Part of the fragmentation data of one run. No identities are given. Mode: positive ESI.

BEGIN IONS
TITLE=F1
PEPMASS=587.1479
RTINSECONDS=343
468.093 21
446.103 999
402.085 45
305.067 240
164.032 171
END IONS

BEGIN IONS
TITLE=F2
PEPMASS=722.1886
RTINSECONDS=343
603.149 803
603.114 803
603.086 999
581.128 401
462.074 201
446.132 201
446.103 201
440.098 201
305.069 201
164.036 201
END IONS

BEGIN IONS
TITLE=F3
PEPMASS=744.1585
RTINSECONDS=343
625.079 205
603.114 307
587.153 307
462.114 307
462.068 692
446.106 999
305.074 102
305.062 205
179.998 205
162.105 102
END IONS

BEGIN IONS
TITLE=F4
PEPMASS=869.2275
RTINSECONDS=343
869.238 999
750.187 169
750.137 113
728.205 336
609.116 113
609.096 45
587.150 458
446.156 45
446.121 153
164.020 45
END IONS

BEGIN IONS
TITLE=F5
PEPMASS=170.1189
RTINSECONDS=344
128.071 999
124.095 666
110.066 666
107.067 333
100.078 666
84.092 666
84.082 666
83.059 666
82.056 333
68.053 333
END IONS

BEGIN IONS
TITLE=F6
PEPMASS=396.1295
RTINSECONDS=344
233.053 215
233.030 107
189.020 999
184.085 107
113.992 107
113.985 215
END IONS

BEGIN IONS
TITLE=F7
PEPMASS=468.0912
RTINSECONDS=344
468.093 200
380.040 200
354.043 200
336.008 999
283.037 200
238.994 599
238.979 200
209.097 200
164.025 200
END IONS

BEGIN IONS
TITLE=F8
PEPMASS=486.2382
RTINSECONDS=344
345.201 49
345.178 49
325.130 97
308.118 49
308.096 49
184.091 999
164.031 97
129.105 49
125.020 146
END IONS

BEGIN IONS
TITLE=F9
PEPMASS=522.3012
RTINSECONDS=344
407.230 500
359.271 500
359.247 999
321.161 999
200.067 999
184.099 999
179.998 500
112.084 500
END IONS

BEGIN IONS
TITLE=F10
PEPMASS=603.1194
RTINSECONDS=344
462.084 999
446.103 883
446.076 295
321.068 198
321.048 298
305.077 496
305.057 198
180.011 298
180.000 397
164.025 198
END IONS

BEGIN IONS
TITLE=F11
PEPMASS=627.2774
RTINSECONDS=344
532.791 359
532.759 359
484.277 359
383.177 179
345.215 359
345.178 359
286.112 179
184.097 999
164.036 179
70.063 179
END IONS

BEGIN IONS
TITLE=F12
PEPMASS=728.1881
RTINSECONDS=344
609.138 72
609.110 43
587.164 171
587.072 29
565.143 29
446.118 999
305.070 72
305.055 58
164.029 29
164.022 29
END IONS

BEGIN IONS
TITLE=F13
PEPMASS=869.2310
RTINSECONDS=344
869.222 999
750.207 161
750.172 313
750.119 161
728.198 417
587.150 736
446.106 267
446.079 107
305.072 107
164.032 107
END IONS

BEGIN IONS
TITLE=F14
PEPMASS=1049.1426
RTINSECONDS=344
1049.133 999
1045.863 97
1045.835 97
1034.117 97
1019.729 97
929.835 97
869.222 97
END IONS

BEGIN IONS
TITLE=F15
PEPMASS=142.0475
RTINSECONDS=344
83.060 999
END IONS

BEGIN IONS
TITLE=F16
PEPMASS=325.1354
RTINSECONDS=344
184.093 287
164.023 143
163.114 72
162.103 72
125.022 999
END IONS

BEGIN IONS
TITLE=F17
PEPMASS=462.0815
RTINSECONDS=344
429.098 76
341.039 76
341.024 76
321.060 76
321.038 152
305.060 76
180.007 999
164.032 204
136.066 76
135.974 38
END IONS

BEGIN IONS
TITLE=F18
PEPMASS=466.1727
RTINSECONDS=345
335.120 81
335.097 163
288.038 81
203.054 41
184.091 999
180.000 41
164.036 122
154.063 521
136.054 346
125.024 410
END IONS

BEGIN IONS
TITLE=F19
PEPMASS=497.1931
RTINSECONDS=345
480.195 803
480.155 999
408.163 201
383.166 402
365.133 201
335.069 201
185.088 201
END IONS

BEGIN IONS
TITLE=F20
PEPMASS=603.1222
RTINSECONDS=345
462.093 999
462.063 645
446.118 928
401.201 103
321.058 205
321.048 308
305.065 410
180.015 205
180.007 410
164.025 205
END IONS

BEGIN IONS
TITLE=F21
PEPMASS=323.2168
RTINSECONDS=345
191.040 38
181.988 38
173.032 75
162.116 999
103.043 75
85.031 113
60.079 113
END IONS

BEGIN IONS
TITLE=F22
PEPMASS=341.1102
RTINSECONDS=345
200.065 999
192.036 500
140.991 500
136.067 500
125.028 500
END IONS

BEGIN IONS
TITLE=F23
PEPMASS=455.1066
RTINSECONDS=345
455.105 43
336.023 21
314.094 85
314.066 292
305.057 21
270.036 43
173.034 999
164.029 202
119.998 21
62.976 21
END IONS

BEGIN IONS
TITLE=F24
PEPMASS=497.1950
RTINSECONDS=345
497.195 994
480.194 999
480.160 599
408.191 599
383.172 400
337.129 200
184.102 200
173.025 200
164.027 200
70.065 200
END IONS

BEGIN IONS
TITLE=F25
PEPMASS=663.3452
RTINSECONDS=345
603.128 500
603.104 500
564.271 999
510.157 500
446.135 500
446.106 500
427.002 500
184.087 500
164.031 500
END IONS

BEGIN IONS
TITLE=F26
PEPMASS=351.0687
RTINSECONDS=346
351.066 999
335.092 749
189.002 250
173.025 250
END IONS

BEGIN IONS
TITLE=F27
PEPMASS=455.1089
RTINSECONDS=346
314.066 274
305.082 20
305.062 61
270.052 20
270.027 20
223.979 20
173.032 999
164.036 139
END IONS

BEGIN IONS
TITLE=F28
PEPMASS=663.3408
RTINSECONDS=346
663.349 999
661.324 16
564.291 16
564.248 16
467.124 16
179.998 8
173.021 8
164.034 8
164.022 8
120.000 8
END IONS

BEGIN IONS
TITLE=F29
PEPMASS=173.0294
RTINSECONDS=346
62.978 999
40.962 999
END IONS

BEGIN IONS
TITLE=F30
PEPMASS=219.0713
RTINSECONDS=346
203.146 999
60.047 999
END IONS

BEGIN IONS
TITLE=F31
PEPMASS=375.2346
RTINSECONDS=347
375.231 999
358.204 470
270.200 470
270.186 470
242.199 470
225.169 928
157.108 313
140.078 313
112.080 313
70.069 626
END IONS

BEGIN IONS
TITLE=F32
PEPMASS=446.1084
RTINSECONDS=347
305.067 176
164.031 999
120.000 69
62.984 22
END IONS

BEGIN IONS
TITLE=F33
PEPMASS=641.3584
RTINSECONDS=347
641.363 999
524.279 264
496.303 64
496.281 64
453.255 249
425.233 64
374.026 181
354.194 64
354.172 198
326.182 64
END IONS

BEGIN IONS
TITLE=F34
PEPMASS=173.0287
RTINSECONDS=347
98.983 999
80.972 999
END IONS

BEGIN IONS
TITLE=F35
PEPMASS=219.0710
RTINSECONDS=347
91.054 500
84.083 999
70.063 999
62.980 500
END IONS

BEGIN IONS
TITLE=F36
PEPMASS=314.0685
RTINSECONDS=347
173.029 999
164.029 98
END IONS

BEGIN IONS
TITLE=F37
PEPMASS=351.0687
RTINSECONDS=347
236.047 999
220.068 999
219.068 999
END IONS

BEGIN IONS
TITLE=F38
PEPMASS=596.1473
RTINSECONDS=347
596.150 61
461.048 92
455.096 999
411.081 31
314.074 212
305.072 31
305.055 31
179.998 31
173.023 92
164.029 92
END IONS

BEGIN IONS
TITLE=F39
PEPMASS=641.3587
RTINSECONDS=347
641.356 999
623.356 48
623.328 39
524.279 250
496.278 39
453.240 306
425.250 52
374.021 116
354.175 148
311.179 39
END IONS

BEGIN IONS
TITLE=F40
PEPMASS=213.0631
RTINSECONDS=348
70.061 999
END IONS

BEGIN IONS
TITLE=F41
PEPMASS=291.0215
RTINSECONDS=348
199.829 28
198.972 999
137.010 28
124.947 28
124.931 55
END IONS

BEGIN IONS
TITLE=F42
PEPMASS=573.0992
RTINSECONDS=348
573.102 444
432.067 999
362.004 215
361.972 115
340.010 115
305.067 115
305.053 77
291.022 921
198.972 115
164.024 192
END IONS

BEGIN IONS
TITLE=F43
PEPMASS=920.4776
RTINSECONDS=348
920.484 999
917.558 10
801.269 10
164.025 10
END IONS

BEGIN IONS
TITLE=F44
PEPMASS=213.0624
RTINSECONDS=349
70.067 999
END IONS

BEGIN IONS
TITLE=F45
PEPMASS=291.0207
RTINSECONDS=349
216.973 21
198.978 999
137.017 42
137.008 21
124.934 42
58.067 21
END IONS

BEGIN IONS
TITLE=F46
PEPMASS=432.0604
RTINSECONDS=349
291.020 999
273.028 54
273.005 54
220.951 72
198.976 736
164.928 36
164.027 224
120.062 54
120.000 36
74.058 36
END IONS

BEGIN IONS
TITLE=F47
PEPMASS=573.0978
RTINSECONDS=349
481.067 96
432.056 999
361.998 159
340.015 128
339.997 128
291.020 759
261.958 64
198.976 180
198.960 64
164.033 160
END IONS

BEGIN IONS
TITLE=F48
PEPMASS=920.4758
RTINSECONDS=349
920.476 999
917.647 9
917.579 9
898.528 6
898.474 18
END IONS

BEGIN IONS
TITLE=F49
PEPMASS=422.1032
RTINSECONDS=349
351.141 333
351.112 333
303.066 333
291.020 999
205.047 333
198.978 666
198.964 333
173.022 333
164.026 999
END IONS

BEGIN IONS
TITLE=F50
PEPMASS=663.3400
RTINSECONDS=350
663.340 999
661.289 17
603.130 17
564.276 25
564.239 17
385.255 8
360.194 8
340.044 8
173.033 8
164.020 8
END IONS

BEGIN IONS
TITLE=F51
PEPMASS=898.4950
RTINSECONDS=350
898.495 999
862.488 10
781.430 43
781.398 28
763.437 13
763.406 13
710.392 39
692.373 13
641.368 41
611.308 13
END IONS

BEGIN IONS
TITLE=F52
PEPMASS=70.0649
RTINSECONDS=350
70.067 999
END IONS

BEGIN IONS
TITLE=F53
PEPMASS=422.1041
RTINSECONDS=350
422.101 999
404.091 136
291.017 272
291.003 136
219.083 136
198.966 136
164.038 272
164.029 272
151.045 136
129.066 136
END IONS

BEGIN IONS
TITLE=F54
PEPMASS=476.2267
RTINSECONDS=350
476.231 999
286.140 114
269.139 114
175.126 142
175.113 114
174.062 85
174.051 85
164.027 142
101.073 85
70.068 57
END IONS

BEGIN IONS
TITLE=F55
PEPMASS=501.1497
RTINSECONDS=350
360.129 331
360.111 331
219.077 999
173.029 165
172.111 83
164.038 248
120.006 83
104.104 83
70.063 165
62.981 83
END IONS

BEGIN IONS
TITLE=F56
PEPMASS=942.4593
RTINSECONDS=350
942.459 999
939.584 19
939.519 9
924.479 19
912.626 9
912.452 9
911.587 9
865.584 9
823.154 9
180.000 9
END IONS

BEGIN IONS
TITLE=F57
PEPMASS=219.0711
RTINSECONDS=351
175.098 500
84.078 500
71.069 999
70.065 999
58.062 500
END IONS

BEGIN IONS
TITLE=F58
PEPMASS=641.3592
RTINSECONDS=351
641.368 999
623.364 101
524.280 249
496.266 76
453.240 296
425.230 76
354.165 126
226.121 51
164.033 51
70.068 51
END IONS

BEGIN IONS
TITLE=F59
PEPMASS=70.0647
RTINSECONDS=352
70.073 333
70.066 999
END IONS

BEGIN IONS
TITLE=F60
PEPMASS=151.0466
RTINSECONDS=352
76.039 999
END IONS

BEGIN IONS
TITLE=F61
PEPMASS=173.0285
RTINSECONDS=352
96.058 999
83.062 999
END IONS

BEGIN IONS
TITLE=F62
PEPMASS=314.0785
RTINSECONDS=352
296.056 103
236.056 103
202.114 103
173.025 999
164.025 103
120.000 206
70.069 103
END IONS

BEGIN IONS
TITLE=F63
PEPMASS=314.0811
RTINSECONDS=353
226.073 139
198.069 139
173.027 999
119.997 139
70.060 139
END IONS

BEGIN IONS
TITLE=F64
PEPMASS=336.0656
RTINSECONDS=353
226.067 500
214.046 500
196.030 500
195.006 500
190.050 500
173.040 500
172.033 500
160.979 999
103.998 500
89.001 999
END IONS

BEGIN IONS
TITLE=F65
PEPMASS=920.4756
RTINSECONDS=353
920.481 999
917.636 8
917.597 17
917.538 8
905.442 8
902.426 8
801.230 8
436.234 8
436.214 8
436.193 8
END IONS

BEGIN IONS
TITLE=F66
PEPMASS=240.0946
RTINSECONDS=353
169.065 666
169.052 666
152.033 333
152.023 333
151.051 999
113.982 333
103.053 333
72.083 333
70.065 333
END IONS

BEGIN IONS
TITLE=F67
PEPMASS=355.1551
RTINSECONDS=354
284.128 999
266.114 357
250.091 893
222.124 357
183.075 357
145.031 357
142.048 357
136.056 893
97.024 357
58.067 714
END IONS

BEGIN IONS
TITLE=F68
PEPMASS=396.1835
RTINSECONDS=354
379.167 207
339.187 207
339.166 430
339.146 276
325.140 999
321.139 276
293.167 346
254.121 207
189.016 207
152.031 207
END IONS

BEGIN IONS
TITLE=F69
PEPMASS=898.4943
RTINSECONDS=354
898.504 999
781.461 59
781.422 59
710.366 79
692.361 39
641.396 59
641.361 79
641.325 39
522.280 39
179.994 39
END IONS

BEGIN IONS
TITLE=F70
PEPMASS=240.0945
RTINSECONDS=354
152.028 999
151.058 500
151.044 999
95.054 500
END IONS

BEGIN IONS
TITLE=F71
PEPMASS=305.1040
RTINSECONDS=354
260.101 38
260.083 56
176.063 94
174.016 125
164.029 999
119.996 294
84.046 38
62.985 75
END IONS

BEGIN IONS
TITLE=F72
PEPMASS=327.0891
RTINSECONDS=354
327.092 749
256.096 250
238.984 250
208.053 250
176.072 250
176.061 500
174.012 250
141.981 999
END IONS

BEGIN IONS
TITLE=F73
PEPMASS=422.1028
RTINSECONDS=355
422.101 999
351.170 250
219.075 250
203.046 250
196.028 500
196.010 250
156.962 250
END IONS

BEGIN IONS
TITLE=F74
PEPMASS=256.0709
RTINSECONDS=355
184.078 241
166.060 999
125.003 482
123.052 241
114.052 121
110.073 121
104.103 362
98.977 121
86.094 482
71.074 362
END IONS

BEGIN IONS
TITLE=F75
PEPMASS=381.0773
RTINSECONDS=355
321.189 999
321.162 999
310.145 999
284.098 999
284.083 999
284.062 999
147.108 999
129.104 999
117.975 999
84.078 999
END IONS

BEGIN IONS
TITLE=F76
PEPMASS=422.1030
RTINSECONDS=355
351.162 500
323.129 500
280.097 500
196.027 999
END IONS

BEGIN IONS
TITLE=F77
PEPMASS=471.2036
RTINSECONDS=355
471.209 999
358.124 171
351.175 107
329.192 81
261.115 54
244.094 54
243.092 107
238.075 54
211.147 81
123.057 81
END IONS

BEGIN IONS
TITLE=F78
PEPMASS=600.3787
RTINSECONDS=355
600.375 999
583.371 61
583.341 61
582.326 61
582.265 452
487.295 61
402.723 31
263.142 31
185.166 31
131.069 31
END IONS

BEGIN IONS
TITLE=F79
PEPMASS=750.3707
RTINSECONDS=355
609.167 999
609.139 999
600.399 666
587.141 333
565.127 333
502.207 333
468.143 666
468.106 333
446.101 333
305.055 333
END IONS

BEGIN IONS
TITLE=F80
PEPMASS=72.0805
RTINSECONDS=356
72.081 999
END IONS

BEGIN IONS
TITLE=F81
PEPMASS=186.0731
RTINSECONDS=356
127.003 500
118.989 500
85.034 500
70.067 999
END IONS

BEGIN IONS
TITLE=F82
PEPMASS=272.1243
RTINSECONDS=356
198.085 166
180.072 166
140.080 166
139.011 333
118.125 999
100.113 666
98.984 166
END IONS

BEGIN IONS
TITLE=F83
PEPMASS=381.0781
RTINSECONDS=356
381.082 999
364.202 500
321.197 500
310.140 500
284.098 999
263.071 500
263.058 999
232.992 500
120.003 500
70.064 500
END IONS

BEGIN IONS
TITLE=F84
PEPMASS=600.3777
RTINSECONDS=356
583.385 238
582.275 999
556.193 119
487.295 119
263.131 119
228.133 119
164.036 238
133.088 119
86.094 119
70.062 119
END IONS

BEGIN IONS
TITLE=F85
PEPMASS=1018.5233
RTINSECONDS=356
1015.356 999
1015.280 500
1001.549 500
1001.514 500
1001.491 999
1001.456 500
1000.438 500
957.667 500
600.410 500
END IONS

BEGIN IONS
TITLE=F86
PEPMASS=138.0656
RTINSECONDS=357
96.054 999
END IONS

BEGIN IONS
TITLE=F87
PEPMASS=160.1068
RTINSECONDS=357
101.063 333
100.075 999
72.077 333
70.061 333
60.057 333
55.058 666
43.018 333
END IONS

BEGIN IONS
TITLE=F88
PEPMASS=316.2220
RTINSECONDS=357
316.222 281
200.127 187
171.152 187
144.105 94
144.095 94
100.082 281
100.074 999
84.079 94
72.050 94
72.039 94
END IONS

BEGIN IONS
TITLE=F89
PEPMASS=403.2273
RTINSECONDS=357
403.227 749
304.170 749
304.153 999
286.157 500
257.156 500
180.007 500
175.128 500
164.031 500
132.083 500
115.090 500
END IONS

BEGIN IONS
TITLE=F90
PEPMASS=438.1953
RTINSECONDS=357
408.175 333
403.188 333
367.145 999
339.192 666
296.124 333
289.143 333
280.109 333
177.119 333
120.079 333
45.033 333
END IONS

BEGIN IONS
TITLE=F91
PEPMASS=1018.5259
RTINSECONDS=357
1018.519 999
1015.301 18
1001.517 37
1001.482 18
END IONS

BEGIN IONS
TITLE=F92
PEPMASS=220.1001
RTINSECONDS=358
130.065 250
108.041 250
100.072 250
89.040 500
87.068 250
86.058 250
85.087 749
84.086 250
84.075 500
61.009 999
END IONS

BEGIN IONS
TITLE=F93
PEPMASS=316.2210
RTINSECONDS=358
316.217 400
200.129 599
171.145 200
144.107 200
144.098 400
100.075 999
END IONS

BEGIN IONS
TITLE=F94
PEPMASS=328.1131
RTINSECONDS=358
196.075 999
150.061 492
136.053 98
END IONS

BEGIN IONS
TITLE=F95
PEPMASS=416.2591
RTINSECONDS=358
399.248 500
399.220 749
299.198 500
270.191 500
258.153 749
169.102 500
112.089 250
103.033 250
85.096 250
70.067 999
END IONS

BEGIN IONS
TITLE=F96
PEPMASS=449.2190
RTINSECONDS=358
246.136 400
229.121 200
228.123 200
212.091 599
204.081 200
200.133 200
187.099 200
164.031 200
126.057 999
84.043 400
END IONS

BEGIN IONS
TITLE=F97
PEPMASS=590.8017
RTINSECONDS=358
576.205 333
552.263 333
531.117 333
455.232 333
450.042 333
446.229 333
410.196 333
272.163 999
169.092 666
END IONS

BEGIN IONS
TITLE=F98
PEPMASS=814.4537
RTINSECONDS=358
814.450 999
797.420 47
587.291 93
586.287 47
164.022 47
END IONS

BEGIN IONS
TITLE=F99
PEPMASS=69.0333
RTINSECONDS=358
69.037 500
41.040 999
40.028 500
END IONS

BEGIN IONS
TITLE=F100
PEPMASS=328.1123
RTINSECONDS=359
196.075 999
150.071 300
141.977 60
86.094 60
END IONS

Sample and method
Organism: Homo sapiens
Acquired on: ABI Sciex 6600 TripleTOF
Sample: genotype: wild type; strain: PLC/PRF/5 (PLC) hepatocellular carcinoma cell line; material: Cultured cells; chromatography: HILIC; ACQUITY UPLC BEH Amide (100 x 2.1mm,1.7um)
Dataset: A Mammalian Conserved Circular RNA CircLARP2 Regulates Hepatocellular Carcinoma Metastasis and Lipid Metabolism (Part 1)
